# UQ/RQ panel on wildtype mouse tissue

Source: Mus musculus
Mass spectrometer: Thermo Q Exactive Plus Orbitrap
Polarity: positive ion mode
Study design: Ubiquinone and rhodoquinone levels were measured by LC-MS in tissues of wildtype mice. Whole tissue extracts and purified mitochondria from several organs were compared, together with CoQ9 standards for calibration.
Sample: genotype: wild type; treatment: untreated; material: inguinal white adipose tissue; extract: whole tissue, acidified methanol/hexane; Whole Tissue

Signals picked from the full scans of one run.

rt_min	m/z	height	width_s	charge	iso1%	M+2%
9.71	922.8	3.2e4	1	-	-	-
9.71	606.8	2.6e4	1	1	63	22
9.71	625.4	2.4e4	1	-	-	-
9.71	636.8	1.9e4	1	1	44	-
9.71	605.8	1.8e4	1	1	30	-
9.71	635.8	1.7e4	1	-	-	-
9.71	647.7	1.7e4	1	-	-	-
9.71	650.7	1.4e4	2	-	-	-
9.71	900.8	1.4e4	9	-	-	-
9.71	784.6	1.4e4	8	-	-	-
9.71	743.6	1.3e4	2	-	-	-
9.71	628.0	1.3e4	1	-	-	-
9.71	702.7	9.9e3	3	-	-	-
9.71	705.7	9.6e3	1	-	-	-
9.71	678.5	3.6e4	2	1	66	-
9.71	788.6	3.1e4	7	-	-	-
9.71	676.6	2.6e4	1	-	-	-
9.71	658.7	2.3e4	1	1	60	-
9.71	828.6	2.0e4	3	-	-	-
9.71	675.7	2.0e4	2	-	-	-
9.71	812.6	1.6e4	3	-	-	-
9.71	613.8	1.6e4	2	-	-	-
9.71	873.7	1.5e4	5	-	-	-
9.71	798.6	1.5e4	3	-	-	-
9.71	642.7	1.5e4	1	-	-	-
9.71	692.9	1.4e4	2	1	44	-
9.71	833.6	1.4e4	2	-	-	-
9.71	687.7	1.4e4	1	-	-	-
9.71	803.6	1.4e4	9	-	-	-
9.71	817.6	1.3e4	3	-	-	-
9.71	722.6	1.3e4	1	-	-	-
9.71	734.7	1.2e4	1	-	-	-
9.71	694.7	1.2e4	2	-	-	-
9.71	772.6	1.1e4	2	-	-	-
9.71	739.7	1.1e4	2	-	-	-
9.71	616.8	1.0e4	1	1	32	-
9.71	736.7	8.8e3	1	-	-	-
9.71	609.7	8.8e3	2	-	-	-
9.72	648.7	3.5e4	1	1	52	-
9.72	664.5	3.1e4	3	1	36	-
9.72	620.4	2.7e4	1	1	54	-
9.72	662.7	1.8e4	1	-	-	-
9.72	830.6	1.6e4	3	1	83	-
9.72	717.7	1.6e4	2	-	-	-
9.72	780.6	1.4e4	3	-	-	-
9.72	654.8	1.4e4	2	-	-	-
9.72	716.7	1.4e4	2	-	-	-
9.72	794.6	1.4e4	3	-	-	-
9.72	804.6	1.3e4	3	1	82	-
9.72	608.8	1.3e4	1	-	-	-
9.72	778.6	1.3e4	5	-	-	-
9.72	715.6	1.2e4	2	-	-	-
9.72	656.9	1.2e4	2	-	-	-
9.72	674.6	1.1e4	4	-	-	-
9.72	619.6	1.1e4	1	-	-	-
9.72	768.6	1.1e4	2	-	-	-
9.72	684.2	1.0e4	3	-	-	-
9.72	748.7	1.0e4	2	-	-	-
9.72	645.7	9.7e3	2	-	-	-
9.72	631.8	3.5e4	2	-	-	-
9.72	689.7	2.8e4	1	-	-	-
9.72	621.8	2.7e4	2	-	-	-
9.72	647.7	2.5e4	2	-	-	-
9.72	688.7	2.4e4	2	-	-	-
9.72	678.7	2.3e4	2	-	-	-
9.72	613.7	2.3e4	1	1	59	-
9.72	606.8	2.2e4	1	-	-	-
9.72	690.7	2.2e4	2	-	-	-
9.72	614.6	2.1e4	3	-	-	-
9.72	636.8	1.9e4	2	1	44	-
9.72	680.7	1.7e4	2	1	39	-
9.72	681.7	1.7e4	2	1	67	-
9.72	629.8	1.7e4	1	-	-	-
9.72	821.6	1.7e4	5	1	80	-
9.72	657.7	1.7e4	1	-	-	-
9.72	834.6	1.6e4	3	-	-	-
9.72	824.6	1.6e4	3	-	-	-
9.72	708.7	1.5e4	2	-	-	-
9.72	792.7	1.5e4	3	-	-	-
9.72	709.7	1.5e4	2	-	-	-
9.72	617.8	1.4e4	1	-	-	-
9.72	818.6	1.4e4	9	-	-	-
9.72	782.6	1.3e4	2	-	-	-
9.72	730.7	1.3e4	2	-	-	-
9.72	628.7	1.3e4	2	-	-	-
9.72	651.6	1.2e4	2	-	-	-
9.72	763.6	1.1e4	3	-	-	-
9.72	714.7	1.1e4	2	-	-	-
9.72	695.7	1.1e4	1	-	-	-
9.72	806.6	1.1e4	1	-	-	-
9.72	711.7	1.1e4	2	-	-	-
9.72	729.7	1.1e4	1	-	-	-
9.72	619.7	9.2e3	2	-	-	-
9.72	622.7	3.4e4	2	-	-	-
9.72	677.7	2.2e4	1	-	-	-
9.72	697.7	2.0e4	2	1	65	-
9.72	620.8	2.0e4	2	-	-	-
9.72	789.6	2.0e4	4	-	-	-
9.72	635.8	1.9e4	1	-	-	-
9.72	630.8	1.9e4	2	-	-	-
9.72	692.7	1.8e4	2	1	35	-
9.72	871.7	1.7e4	3	-	-	-
9.72	699.8	1.6e4	1	-	-	-
9.72	797.6	1.6e4	3	-	-	-
9.72	693.7	1.6e4	2	-	-	-
9.72	771.6	1.6e4	3	1	64	-
9.72	661.7	1.6e4	2	-	-	-
9.72	796.6	1.5e4	3	-	-	-
9.72	643.7	1.4e4	2	1	65	-
9.72	844.7	1.4e4	2	-	-	-
9.72	656.7	1.4e4	2	-	-	-
9.72	641.7	1.3e4	2	-	-	-
9.72	793.7	1.2e4	1	-	-	-
9.72	848.6	1.2e4	2	-	-	-
9.72	807.6	1.2e4	2	-	-	-
9.72	832.6	1.2e4	3	-	-	-
9.72	731.7	1.1e4	3	-	-	-
9.72	749.6	1.1e4	5	-	-	-
9.72	654.7	1.1e4	2	-	-	-
9.72	646.7	1.0e4	3	-	-	-
9.72	667.7	9.6e3	4	-	-	-
9.72	623.7	3.5e4	1	1	64	-
9.72	689.9	2.6e4	1	-	-	-
9.72	612.7	2.1e4	3	-	-	-
9.72	662.7	2.1e4	1	-	-	-
9.72	663.7	2.1e4	2	1	56	-
9.72	626.8	2.1e4	2	-	-	-
9.72	726.7	1.9e4	2	-	-	-
9.72	700.8	1.7e4	2	-	-	-
9.72	660.7	1.5e4	3	-	-	-
9.72	637.8	1.4e4	1	-	-	-
9.72	733.7	1.3e4	1	-	-	-
9.72	875.6	1.2e4	1	-	-	-
9.72	747.7	1.2e4	2	-	-	-
9.72	742.7	1.2e4	2	-	-	-
9.72	666.7	1.2e4	1	-	-	-
9.72	652.7	1.1e4	2	-	-	-
9.72	684.7	1.1e4	3	-	-	-
9.72	722.7	1.1e4	2	-	-	-
9.72	740.7	1.1e4	3	-	-	-
9.72	741.7	1.0e4	2	-	-	-
9.73	658.7	2.4e4	1	-	-	-
9.73	691.7	2.1e4	2	-	-	-
9.73	605.5	1.8e4	3	-	-	-
9.73	710.7	1.7e4	1	-	-	-
9.73	629.8	1.5e4	1	-	-	-
9.73	701.4	1.5e4	5	-	-	-
9.73	756.7	1.5e4	1	-	-	-
9.73	655.8	1.4e4	2	1	67	-
9.73	701.8	1.4e4	1	-	-	-
9.73	614.7	1.3e4	2	-	-	-
9.73	852.6	1.3e4	3	-	-	-
9.73	775.7	1.3e4	2	-	-	-
9.73	728.7	1.2e4	2	-	-	-
9.73	698.7	1.2e4	2	-	-	-
9.73	650.7	1.2e4	2	-	-	-
9.73	721.7	1.1e4	3	-	-	-
9.73	685.7	1.0e4	2	-	-	-
9.73	898.8	2.1e4	2	-	-	-
9.73	706.7	1.9e4	2	-	-	-
9.73	611.7	1.9e4	2	-	-	-
9.73	699.8	1.8e4	1	-	-	-
9.73	641.4	1.8e4	4	1	41	-
9.73	696.7	1.8e4	3	-	-	-
9.73	602.8	1.4e4	3	-	-	-
9.73	816.7	1.3e4	4	-	-	-
9.73	808.6	1.3e4	3	-	-	-
9.73	620.6	1.3e4	3	-	-	-
9.73	730.7	1.2e4	1	-	-	-
9.73	640.7	1.2e4	2	-	-	-
9.73	671.7	1.2e4	2	-	-	-
9.73	764.7	1.2e4	2	-	-	-
9.73	670.8	1.2e4	2	-	-	-
9.73	715.7	1.1e4	1	-	-	-
9.73	719.7	1.1e4	2	-	-	-
9.73	683.7	1.0e4	2	-	-	-
9.73	773.7	8.9e3	2	-	-	-
9.73	909.7	3.5e4	2	-	-	-
9.73	625.4	1.9e4	1	1	46	-
9.73	608.8	1.8e4	1	-	-	-
9.73	937.7	1.8e4	1	-	-	-
9.73	619.8	1.6e4	1	-	-	-
9.73	922.8	1.5e4	2	-	-	-
9.73	649.7	1.5e4	1	-	-	-
9.73	720.7	1.5e4	1	-	-	-
9.73	765.6	1.4e4	2	-	-	-
9.73	755.7	1.2e4	2	-	-	-
9.73	862.7	1.1e4	3	-	-	-
9.73	738.7	1.1e4	2	-	-	-
9.73	642.7	1.1e4	1	-	-	-
9.73	716.7	1.1e4	1	-	-	-
9.73	723.7	1.1e4	1	-	-	-
9.73	724.7	1.1e4	2	-	-	-
9.73	712.7	1.0e4	2	-	-	-
9.73	936.7	9.7e3	1	-	-	-
9.73	623.1	9.5e3	4	-	-	-
9.73	655.7	9.4e3	2	-	-	-
9.73	754.7	9.2e3	3	-	-	-
9.73	736.7	9.0e3	2	-	-	-
9.73	746.7	1.7e4	2	-	-	-
9.73	846.6	1.7e4	3	-	-	-
9.73	618.8	1.6e4	2	-	-	-
9.73	725.6	1.5e4	2	-	-	-
9.73	609.8	1.4e4	2	-	-	-
9.73	603.8	1.4e4	1	-	-	-
9.73	779.6	1.4e4	2	-	-	-
9.73	610.7	1.4e4	2	-	-	-
9.73	628.9	1.3e4	3	-	-	-
9.73	627.9	1.3e4	1	1	54	-
9.73	617.8	1.3e4	2	-	-	-
9.73	939.7	1.2e4	1	-	-	-
9.73	638.7	9.7e3	2	-	-	-
9.73	781.7	9.7e3	1	-	-	-
9.73	644.7	9.7e3	1	-	-	-
9.73	615.8	9.3e3	1	-	-	-
9.74	603.5	2.9e4	1	-	-	-
9.74	923.8	1.5e4	2	-	-	-
9.74	673.7	1.5e4	2	-	-	-
9.74	718.7	1.4e4	2	-	-	-
9.74	704.7	1.1e4	3	-	-	-
9.74	639.7	9.8e3	2	-	-	-
9.74	615.1	9.6e3	3	-	-	-
9.74	653.8	9.3e3	1	-	-	-
9.74	615.8	9.1e3	2	-	-	-
9.74	619.8	1.4e4	1	-	-	-
9.74	844.6	1.0e4	3	-	-	-
9.74	729.6	1.0e4	2	-	-	-
9.74	686.7	9.9e3	1	-	-	-
9.74	714.7	9.5e3	1	-	-	-
9.74	616.8	9.5e3	1	-	-	-
9.74	899.8	9.1e3	1	-	-	-
9.75	625.4	2.2e4	3	-	-	-
9.75	855.8	1.3e4	2	-	-	-
9.75	601.5	4.3e4	3	1	38	-
9.75	758.6	2.4e4	1	-	-	-
9.75	713.5	1.3e4	5	-	-	-
9.75	732.6	1.0e4	6	-	-	-
9.75	829.7	9.4e3	2	-	-	-
9.75	605.5	3.6e4	1	-	-	-
9.75	761.6	1.4e4	8	-	-	-
9.76	663.5	2.4e4	1	-	-	-
9.76	768.6	1.6e4	4	-	-	-
9.76	759.6	1.4e4	2	-	-	-
9.76	612.6	1.3e4	2	-	-	-
9.76	777.6	1.3e4	3	-	-	-
9.76	782.6	8.9e3	2	-	-	-
9.76	758.6	1.8e4	1	-	-	-
9.76	760.6	2.8e4	2	-	-	-
9.76	734.6	1.8e4	14	-	-	-
9.76	806.6	1.0e4	1	-	-	-
9.77	752.6	3.7e4	7	1	53	-
9.77	758.6	2.8e4	2	-	-	-
9.77	603.5	4.0e4	5	-	-	-
9.77	703.5	1.3e4	2	-	-	-
9.77	605.6	4.2e4	4	1	44	-
9.77	744.6	1.7e4	9	-	-	-
9.77	836.5	2.7e4	10	-	-	-
9.78	760.6	2.9e4	1	-	-	-
9.78	627.5	2.1e4	10	-	-	-
9.78	814.6	1.1e4	7	-	-	-
9.78	846.6	1.1e4	2	-	-	-
9.79	758.6	2.6e4	1	-	-	-
9.79	815.7	1.1e4	2	-	-	-
9.79	606.6	1.9e4	1	-	-	-
9.79	759.6	1.4e4	3	-	-	-
9.80	703.5	1.2e4	1	-	-	-
9.80	627.6	1.6e4	1	-	-	-
9.81	605.5	3.8e4	2	-	-	-
9.82	791.6	2.9e4	6	-	-	-
9.82	703.5	1.0e4	1	-	-	-
9.82	604.5	1.1e4	1	-	-	-
9.84	758.6	1.8e4	1	1	54	-
9.85	815.7	1.0e4	3	-	-	-
9.85	663.5	2.0e4	13	-	-	-
9.86	603.5	2.7e4	2	-	-	-
9.86	605.5	3.4e4	1	1	45	-
9.87	703.5	1.0e4	6	-	-	-
9.88	758.6	1.6e4	1	-	-	-
9.88	815.7	9.0e3	3	-	-	-
9.90	758.6	1.8e4	1	-	-	-
9.91	758.6	1.8e4	1	-	-	-
9.92	752.6	1.7e4	8	-	-	-
9.92	605.5	2.7e4	2	-	-	-
9.94	627.5	1.8e4	5	-	-	-
9.94	758.6	1.9e4	3	-	-	-
9.94	610.2	1.3e4	9	-	-	-
9.94	815.7	9.5e3	5	1	49	-
9.95	605.5	2.9e4	3	-	-	-
9.95	602.5	1.0e4	6	-	-	-
9.97	603.5	2.8e4	2	-	-	-
9.97	601.5	2.2e4	7	-	-	-
9.99	605.6	2.3e4	2	-	-	-
10.01	605.5	1.6e4	1	1	17	-
10.02	624.9	1.7e4	1	-	-	-
10.02	644.8	1.0e4	2	-	-	-
10.03	614.8	1.2e4	1	-	-	-
10.03	634.9	1.2e4	1	-	-	-
10.03	603.5	1.7e4	2	1	37	-
10.04	644.5	8.8e3	2	-	-	-
10.04	664.5	1.3e4	1	-	-	-
10.05	605.5	1.8e4	2	-	-	-
10.05	663.5	1.8e4	4	-	-	-
10.05	603.5	1.9e4	1	-	-	-
10.06	701.4	9.4e3	4	-	-	-
10.07	815.7	9.4e3	3	-	-	-
10.07	603.5	2.1e4	1	-	-	-
10.07	720.6	1.2e4	33	-	-	-
10.08	605.5	2.2e4	1	-	-	-
10.08	610.2	1.8e4	9	-	-	-
10.09	684.2	1.6e4	14	-	-	-
10.09	605.5	2.2e4	1	-	-	-
10.10	604.5	1.1e4	2	-	-	-
10.11	605.5	2.4e4	1	-	-	-
10.11	815.7	1.0e4	2	1	48	-
10.12	603.5	2.4e4	4	1	40	-
10.12	606.6	1.2e4	2	-	-	-
10.13	605.5	2.3e4	1	-	-	-
10.14	606.6	1.1e4	1	-	-	-
10.15	815.7	9.8e3	2	-	-	-
10.16	760.6	1.9e4	4	-	-	-
10.16	605.5	2.2e4	2	-	-	-
10.17	610.2	1.8e4	10	-	-	-
10.17	604.5	9.0e3	2	-	-	-
10.18	605.5	2.3e4	1	-	-	-
10.18	758.6	1.9e4	10	-	-	-
10.18	766.5	1.1e4	14	-	-	-
10.19	815.7	1.0e4	2	1	59	-
10.19	603.5	2.4e4	2	-	-	-
10.20	605.5	2.6e4	2	-	-	-
10.21	604.5	1.0e4	2	-	-	-
10.22	815.7	9.7e3	1	-	-	-
10.24	815.7	1.1e4	1	-	-	-
10.25	663.5	2.7e4	22	-	-	-
10.25	603.5	2.4e4	3	1	42	-
10.25	758.6	2.1e4	10	-	-	-
10.25	606.6	1.2e4	13	-	-	-
10.25	664.5	2.4e4	15	-	-	-
10.25	836.5	1.3e4	11	-	-	-
10.25	815.7	9.6e3	3	1	61	-
10.26	601.5	2.0e4	14	-	-	-
10.26	686.2	1.1e4	48	-	-	-
10.27	605.5	2.4e4	2	-	-	-
10.27	620.4	1.3e4	17	-	-	-
10.27	765.5	1.0e4	15	-	-	-
10.28	610.2	1.7e4	3	-	-	-
10.29	611.2	1.2e4	18	-	-	-
10.29	846.6	1.0e4	33	-	-	-
10.29	604.5	9.4e3	2	-	-	-
10.30	627.5	1.6e4	30	-	-	-
10.30	605.5	2.6e4	1	-	-	-
10.31	605.5	2.4e4	2	-	-	-
10.32	604.5	9.3e3	2	-	-	-
10.33	610.2	1.6e4	1	-	-	-
10.33	761.6	1.1e4	24	-	-	-
10.34	815.7	9.5e3	2	-	-	-
10.34	610.2	1.8e4	6	-	-	-
10.34	759.6	1.0e4	29	-	-	-
10.35	603.5	2.0e4	5	1	44	-
10.35	605.5	2.4e4	1	-	-	-
10.35	684.2	1.9e4	28	-	-	-
10.36	605.5	2.2e4	2	-	-	-
10.36	752.6	1.4e4	34	-	-	-
10.38	815.7	1.0e4	3	1	39	-
10.39	764.5	1.7e4	34	-	-	-
10.39	605.5	2.4e4	1	-	-	-
10.40	765.5	9.2e3	9	-	-	-
10.40	815.7	9.5e3	1	1	64	-
10.41	836.5	1.1e4	1	-	-	-
10.42	836.5	1.1e4	1	-	-	-
10.43	605.5	2.2e4	2	-	-	-
10.43	603.5	2.0e4	6	1	49	-
10.43	766.5	1.3e4	20	-	-	-
10.45	836.5	1.3e4	2	-	-	-
10.46	758.6	2.0e4	7	-	-	-
10.47	610.2	1.8e4	2	-	-	-
10.47	605.5	2.3e4	2	-	-	-
10.48	605.5	1.9e4	1	-	-	-
10.48	836.5	1.4e4	9	-	-	-
10.49	610.2	1.8e4	2	-	-	-
10.49	620.5	1.3e4	1	-	-	-
10.49	604.5	8.9e3	3	-	-	-
10.49	605.5	1.9e4	1	-	-	-
10.51	603.5	2.0e4	2	-	-	-
10.51	605.5	2.3e4	1	-	-	-
10.52	760.6	2.1e4	23	-	-	-
10.52	606.6	1.0e4	5	-	-	-
10.53	601.5	1.9e4	18	-	-	-
10.53	604.5	1.1e4	5	-	-	-
10.53	611.3	8.9e3	2	-	-	-
10.54	815.7	9.7e3	1	-	-	-
10.55	815.7	1.0e4	1	1	38	-
10.55	665.5	9.1e3	27	-	-	-
10.56	664.5	2.7e4	47	-	-	-
10.56	815.7	9.2e3	1	-	-	-
10.56	603.5	2.1e4	2	-	-	-
10.56	605.5	2.1e4	1	1	49	-
10.57	610.2	1.9e4	6	-	-	-
10.58	605.5	2.0e4	1	-	-	-
10.58	611.2	1.1e4	10	-	-	-
10.60	612.2	9.9e3	20	-	-	-
